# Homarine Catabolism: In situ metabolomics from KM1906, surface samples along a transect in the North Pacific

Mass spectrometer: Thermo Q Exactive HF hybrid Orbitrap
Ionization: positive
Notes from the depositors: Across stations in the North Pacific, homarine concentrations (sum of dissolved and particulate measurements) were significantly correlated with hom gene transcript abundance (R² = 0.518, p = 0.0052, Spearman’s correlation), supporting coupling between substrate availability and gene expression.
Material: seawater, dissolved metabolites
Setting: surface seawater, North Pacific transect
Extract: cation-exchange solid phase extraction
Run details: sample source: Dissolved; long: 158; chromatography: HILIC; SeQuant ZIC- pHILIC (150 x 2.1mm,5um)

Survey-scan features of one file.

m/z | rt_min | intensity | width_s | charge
202.144 | 3.56 | 1.7e4 | 10 | -
196.097 | 3.56 | 1.6e4 | 13 | -
121.040 | 3.58 | 1.0e5 | 36 | -
214.964 | 3.58 | 2.9e4 | 27 | -
167.082 | 3.58 | 2.1e4 | 38 | -
173.092 | 3.58 | 1.5e4 | 8 | -
411.109 | 3.59 | 2.7e4 | 25 | -
154.086 | 3.59 | 2.4e4 | 78 | -
183.149 | 3.59 | 2.2e4 | 29 | -
165.038 | 3.59 | 1.8e4 | 13 | -
242.064 | 3.59 | 1.6e4 | 10 | -
244.072 | 3.61 | 1.9e4 | 5 | -
198.149 | 3.61 | 1.6e4 | 6 | -
315.002 | 3.62 | 3.4e4 | 10 | -
213.160 | 3.62 | 2.2e4 | 11 | -
84.045 | 3.62 | 1.8e4 | 33 | -
117.068 | 3.62 | 1.8e4 | 17 | -
240.979 | 3.62 | 1.6e4 | 11 | -
127.075 | 3.62 | 1.6e4 | 51 | -
273.976 | 3.64 | 2.8e4 | 9 | -
493.328 | 3.64 | 2.3e4 | 7 | -
89.060 | 3.64 | 1.9e4 | 8 | -
125.096 | 3.64 | 1.9e4 | 8 | -
158.081 | 3.64 | 1.8e4 | 13 | -
382.130 | 3.64 | 1.8e4 | 22 | -
109.076 | 3.64 | 1.7e4 | 14 | -
147.081 | 3.64 | 1.7e4 | 26 | -
428.276 | 3.64 | 1.6e4 | 5 | -
132.045 | 3.65 | 4.6e4 | 12 | -
366.052 | 3.65 | 3.5e4 | 23 | -
127.050 | 3.65 | 2.6e4 | 18 | -
111.081 | 3.65 | 2.3e4 | 14 | -
239.128 | 3.65 | 1.9e4 | 27 | -
213.094 | 3.65 | 1.8e4 | 21 | -
218.937 | 3.65 | 1.7e4 | 36 | -
157.086 | 3.67 | 2.0e4 | 4 | -
136.076 | 3.67 | 2.0e4 | 23 | -
338.056 | 3.67 | 1.9e4 | 19 | -
238.981 | 3.67 | 1.8e4 | 6 | -
141.984 | 3.67 | 1.7e4 | 7 | -
160.097 | 3.68 | 3.6e4 | 75 | -
186.055 | 3.68 | 2.1e4 | 8 | -
75.094 | 3.68 | 2.0e4 | 57 | -
314.148 | 3.68 | 1.9e4 | 8 | -
162.066 | 3.70 | 9.5e4 | 56 | -
233.186 | 3.70 | 2.0e4 | 12 | -
111.067 | 3.70 | 1.9e4 | 16 | -
174.074 | 3.72 | 3.2e4 | 33 | -
189.969 | 3.72 | 1.9e4 | 9 | -
145.097 | 3.73 | 3.0e4 | 26 | -
438.379 | 3.73 | 1.6e4 | 10 | -
356.280 | 3.75 | 2.3e4 | 8 | -
245.056 | 3.75 | 2.3e4 | 56 | -
233.056 | 3.75 | 2.1e4 | 23 | -
243.207 | 3.75 | 1.9e4 | 15 | -
269.056 | 3.75 | 1.8e4 | 29 | -
159.999 | 3.76 | 4.6e4 | 19 | -
374.020 | 3.76 | 4.5e4 | 29 | -
99.068 | 3.76 | 4.3e4 | 22 | -
207.040 | 3.76 | 3.6e4 | 35 | -
101.080 | 3.76 | 2.3e4 | 15 | -
209.013 | 3.76 | 2.0e4 | 10 | -
217.069 | 3.76 | 1.7e4 | 22 | -
145.016 | 3.78 | 3.4e4 | 17 | -
180.029 | 3.78 | 3.2e4 | 17 | -
246.134 | 3.78 | 2.4e4 | 31 | -
312.229 | 3.78 | 2.4e4 | 30 | -
308.055 | 3.78 | 1.9e4 | 13 | -
302.306 | 3.78 | 1.9e4 | 8 | -
148.039 | 3.79 | 4.5e4 | 40 | -
218.045 | 3.79 | 3.2e4 | 63 | -
244.061 | 3.79 | 1.9e4 | 5 | -
297.041 | 3.79 | 1.7e4 | 7 | -
239.966 | 3.81 | 7.9e4 | 12 | -
161.005 | 3.81 | 7.9e4 | 20 | -
324.217 | 3.82 | 3.1e4 | 46 | -
123.682 | 3.82 | 2.6e4 | 27 | -
156.029 | 3.82 | 2.5e4 | 20 | -
242.056 | 3.82 | 2.5e4 | 29 | -
230.056 | 3.82 | 2.4e4 | 23 | -
228.076 | 3.82 | 2.1e4 | 21 | -
95.019 | 3.82 | 1.8e4 | 12 | -
123.117 | 3.82 | 1.8e4 | 10 | -
241.964 | 3.84 | 7.5e4 | 13 | -
218.081 | 3.84 | 3.1e4 | 87 | -
183.169 | 3.84 | 2.0e4 | 6 | -
273.254 | 3.84 | 1.8e4 | 4 | -
117.041 | 3.85 | 3.1e4 | 15 | -
218.212 | 3.85 | 2.8e4 | 10 | -
157.170 | 3.88 | 2.1e4 | 13 | -
166.050 | 3.90 | 1.3e5 | 45 | -
102.092 | 3.90 | 9.4e4 | 127 | -
96.056 | 3.90 | 8.1e4 | 7 | -
120.056 | 3.90 | 6.6e4 | 6 | -
107.061 | 3.90 | 4.8e4 | 22 | -
69.045 | 3.90 | 4.5e4 | 18 | -
133.076 | 3.90 | 3.6e4 | 31 | -
137.057 | 3.90 | 3.5e4 | 9 | -
478.866 | 3.90 | 2.8e4 | 66 | -
283.072 | 3.90 | 2.7e4 | 65 | -
